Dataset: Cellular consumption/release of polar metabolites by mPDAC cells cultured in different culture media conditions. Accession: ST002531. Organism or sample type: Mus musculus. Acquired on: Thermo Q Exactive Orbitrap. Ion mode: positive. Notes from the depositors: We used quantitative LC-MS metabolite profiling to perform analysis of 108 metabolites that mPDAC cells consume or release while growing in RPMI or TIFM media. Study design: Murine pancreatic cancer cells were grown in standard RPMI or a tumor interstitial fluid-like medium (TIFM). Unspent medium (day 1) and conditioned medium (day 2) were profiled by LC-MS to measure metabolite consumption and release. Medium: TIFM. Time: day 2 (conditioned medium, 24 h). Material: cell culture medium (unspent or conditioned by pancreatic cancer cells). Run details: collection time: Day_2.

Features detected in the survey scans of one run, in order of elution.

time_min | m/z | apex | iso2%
13.67 | 106.046 | 4.7e4 | -
13.69 | 316.189 | 7.8e4 | -
13.71 | 302.148 | 9.6e4 | -
13.71 | 159.503 | 4.6e4 | -
13.71 | 342.203 | 4.1e4 | -
13.73 | 105.043 | 9.1e5 | -
13.75 | 405.201 | 6.1e4 | -
13.75 | 180.087 | 5.3e4 | -
13.78 | 104.075 | 5.3e4 | -
13.78 | 137.083 | 4.6e4 | -
13.80 | 261.122 | 4.5e5 | -
13.80 | 137.071 | 3.4e5 | -
13.80 | 300.202 | 5.1e4 | -
13.90 | 335.159 | 4.8e4 | -
13.92 | 142.087 | 5.8e4 | -
13.94 | 360.324 | 4.6e4 | -
13.94 | 638.012 | 4.6e4 | -
13.94 | 193.095 | 4.3e4 | -
13.98 | 212.106 | 8.9e4 | -
13.98 | 315.159 | 6.3e4 | -
13.98 | 92.071 | 4.4e4 | -
14.00 | 130.081 | 7.1e4 | -
14.00 | 134.118 | 4.6e4 | -
14.02 | 424.044 | 5.9e4 | -
14.02 | 89.098 | 5.8e4 | -
14.04 | 172.153 | 6.3e4 | -
14.04 | 523.467 | 4.5e4 | -
14.04 | 469.016 | 4.4e4 | -
14.04 | 159.558 | 4.0e4 | -
14.04 | 125.108 | 3.9e4 | -
14.06 | 129.103 | 7.8e5 | -
14.06 | 234.078 | 5.6e5 | 7
14.06 | 358.201 | 4.3e5 | -
14.06 | 169.095 | 1.7e5 | -
14.06 | 212.085 | 1.0e5 | -
14.06 | 250.052 | 6.6e4 | -
14.06 | 359.165 | 5.0e4 | -
14.06 | 149.060 | 4.1e4 | -
14.06 | 419.317 | 4.0e4 | -
14.06 | 122.082 | 4.0e4 | -
14.08 | 84.081 | 4.8e5 | -
14.08 | 191.077 | 3.7e5 | -
14.08 | 148.110 | 2.4e5 | -
14.08 | 160.181 | 7.4e4 | -
14.08 | 197.097 | 6.1e4 | -
14.08 | 191.103 | 5.6e4 | -
14.08 | 865.312 | 4.7e4 | -
14.08 | 167.716 | 4.5e4 | -
14.08 | 251.136 | 4.2e4 | -
14.08 | 257.223 | 4.1e4 | -
14.10 | 152.130 | 2.6e5 | -
14.10 | 147.121 | 1.9e5 | -
14.10 | 231.070 | 1.3e5 | -
14.10 | 147.122 | 9.7e4 | -
14.10 | 135.104 | 6.9e4 | -
14.10 | 154.130 | 6.8e4 | -
14.10 | 363.047 | 5.7e4 | -
14.10 | 165.068 | 5.1e4 | -
14.10 | 188.445 | 4.2e4 | -
14.10 | 350.413 | 3.9e4 | -
14.12 | 147.119 | 2.7e5 | -
14.12 | 130.092 | 1.1e5 | -
14.12 | 212.106 | 1.0e5 | -
14.12 | 364.222 | 7.0e4 | -
14.12 | 135.123 | 6.3e4 | -
14.12 | 192.160 | 4.3e4 | -
14.12 | 225.091 | 4.0e4 | -
14.14 | 147.131 | 1.0e5 | -
14.14 | 147.094 | 5.7e4 | -
14.14 | 94.053 | 4.6e4 | -
14.14 | 130.102 | 4.2e4 | -
14.14 | 175.116 | 4.2e4 | -
14.16 | 147.108 | 2.4e5 | -
14.16 | 266.135 | 1.1e5 | -
14.16 | 284.198 | 4.1e4 | -
14.16 | 218.212 | 4.0e4 | -
14.16 | 553.806 | 4.0e4 | -
14.20 | 129.076 | 5.5e4 | -
14.24 | 212.106 | 7.7e4 | -
14.26 | 144.928 | 6.4e4 | -
14.26 | 104.067 | 5.7e4 | -
14.26 | 114.092 | 4.0e4 | -
14.30 | 216.124 | 4.0e4 | -
14.32 | 79.990 | 5.0e4 | -
14.34 | 212.087 | 8.4e4 | -
14.36 | 74.079 | 1.2e5 | -
14.36 | 250.995 | 4.6e4 | -
14.40 | 139.051 | 5.2e4 | -
14.40 | 155.119 | 4.5e4 | -
14.42 | 186.945 | 6.5e4 | -
14.42 | 97.992 | 5.4e4 | -
14.44 | 159.494 | 1.1e5 | -
14.44 | 374.904 | 6.2e4 | -
14.44 | 168.069 | 5.0e4 | -
14.44 | 482.406 | 4.1e4 | -
14.46 | 271.360 | 5.6e4 | -
14.46 | 276.145 | 5.3e4 | -
14.48 | 130.062 | 5.8e4 | -
14.48 | 225.124 | 5.5e4 | -
14.48 | 638.343 | 5.3e4 | -
14.50 | 130.050 | 1.9e5 | -
14.50 | 246.243 | 1.2e5 | -
14.50 | 199.145 | 1.1e5 | -
14.50 | 322.911 | 9.5e4 | -
14.50 | 185.129 | 9.1e4 | -
14.50 | 75.070 | 8.4e4 | -
14.50 | 103.087 | 6.9e4 | -
14.50 | 159.438 | 6.7e4 | -
14.50 | 662.522 | 6.6e4 | -
14.50 | 586.863 | 5.0e4 | -
14.50 | 463.855 | 4.4e4 | -
14.52 | 181.168 | 2.5e5 | -
14.52 | 181.205 | 1.9e5 | -
14.52 | 181.078 | 1.3e5 | -
14.52 | 335.016 | 1.1e5 | -
14.52 | 130.108 | 9.3e4 | -
14.52 | 76.030 | 8.1e4 | -
14.52 | 187.108 | 6.9e4 | -
14.52 | 102.889 | 6.4e4 | -
14.52 | 74.208 | 4.5e4 | -
14.54 | 138.114 | 2.2e5 | -
14.54 | 155.107 | 1.2e5 | -
14.54 | 523.467 | 1.1e5 | -
14.54 | 168.776 | 8.4e4 | -
14.54 | 346.983 | 8.3e4 | -
14.54 | 234.918 | 7.1e4 | -
14.54 | 85.190 | 6.7e4 | -
14.54 | 104.427 | 6.4e4 | -
14.54 | 173.115 | 6.1e4 | -
14.54 | 98.002 | 4.5e4 | -
14.56 | 181.112 | 3.9e5 | -
14.56 | 181.155 | 3.7e5 | -
14.56 | 753.795 | 1.3e5 | -
14.56 | 181.097 | 1.3e5 | -
14.56 | 125.920 | 6.8e4 | -
14.56 | 74.852 | 6.5e4 | -
14.56 | 82.647 | 5.7e4 | -
14.56 | 586.849 | 5.7e4 | -
14.58 | 168.947 | 1.3e5 | -
14.58 | 865.315 | 1.2e5 | -
14.58 | 469.815 | 9.3e4 | -
14.58 | 245.195 | 9.2e4 | -
14.58 | 168.123 | 8.1e4 | -
14.58 | 119.329 | 7.7e4 | -
14.58 | 312.404 | 7.1e4 | -
14.58 | 149.337 | 7.1e4 | -
14.58 | 158.611 | 6.5e4 | -
14.58 | 138.013 | 4.6e4 | -
14.60 | 181.117 | 4.5e5 | -
14.60 | 128.071 | 1.4e5 | -
14.60 | 90.092 | 9.5e4 | -
14.60 | 257.170 | 9.4e4 | -
14.60 | 216.327 | 8.0e4 | -
14.60 | 506.433 | 7.2e4 | -
14.60 | 107.608 | 6.7e4 | -
14.60 | 115.946 | 6.2e4 | -
14.62 | 175.120 | 7.2e5 | -
14.62 | 182.146 | 5.6e5 | -
14.62 | 179.133 | 5.5e5 | -
14.62 | 159.500 | 2.2e5 | -
14.62 | 159.557 | 1.2e5 | -
14.62 | 384.323 | 1.0e5 | -
14.62 | 192.272 | 9.2e4 | -
14.62 | 384.587 | 9.2e4 | -
14.62 | 90.089 | 9.0e4 | -
14.62 | 213.095 | 8.6e4 | -
14.62 | 287.220 | 8.4e4 | -
14.62 | 165.625 | 8.2e4 | -
14.62 | 256.782 | 7.9e4 | -
14.62 | 541.366 | 7.6e4 | -
14.62 | 232.649 | 7.5e4 | -
14.62 | 128.709 | 7.3e4 | -
14.62 | 152.945 | 6.7e4 | -
14.62 | 89.217 | 6.6e4 | -
14.62 | 87.603 | 6.5e4 | -
14.62 | 141.668 | 6.3e4 | -
14.62 | 117.451 | 6.1e4 | -
14.62 | 76.094 | 5.5e4 | -
14.62 | 81.562 | 5.1e4 | -
14.62 | 80.500 | 4.4e4 | -
14.64 | 74.079 | 7.5e5 | -
14.64 | 121.088 | 3.6e5 | -
14.64 | 75.070 | 1.5e5 | -
14.64 | 392.228 | 1.4e5 | -
14.64 | 166.065 | 9.4e4 | -
14.64 | 93.019 | 6.8e4 | -
14.64 | 97.534 | 6.8e4 | -
14.64 | 72.699 | 6.6e4 | -
14.64 | 138.029 | 5.9e4 | -
14.64 | 115.975 | 5.6e4 | -
14.64 | 94.785 | 5.5e4 | -
14.64 | 143.323 | 5.3e4 | -
14.64 | 71.804 | 5.1e4 | -
14.66 | 203.121 | 5.0e5 | -
14.66 | 129.066 | 1.6e5 | -
14.66 | 523.462 | 1.3e5 | -
14.66 | 159.439 | 1.1e5 | -
14.66 | 170.118 | 9.8e4 | -
14.66 | 294.447 | 9.7e4 | -
14.66 | 271.365 | 9.4e4 | -
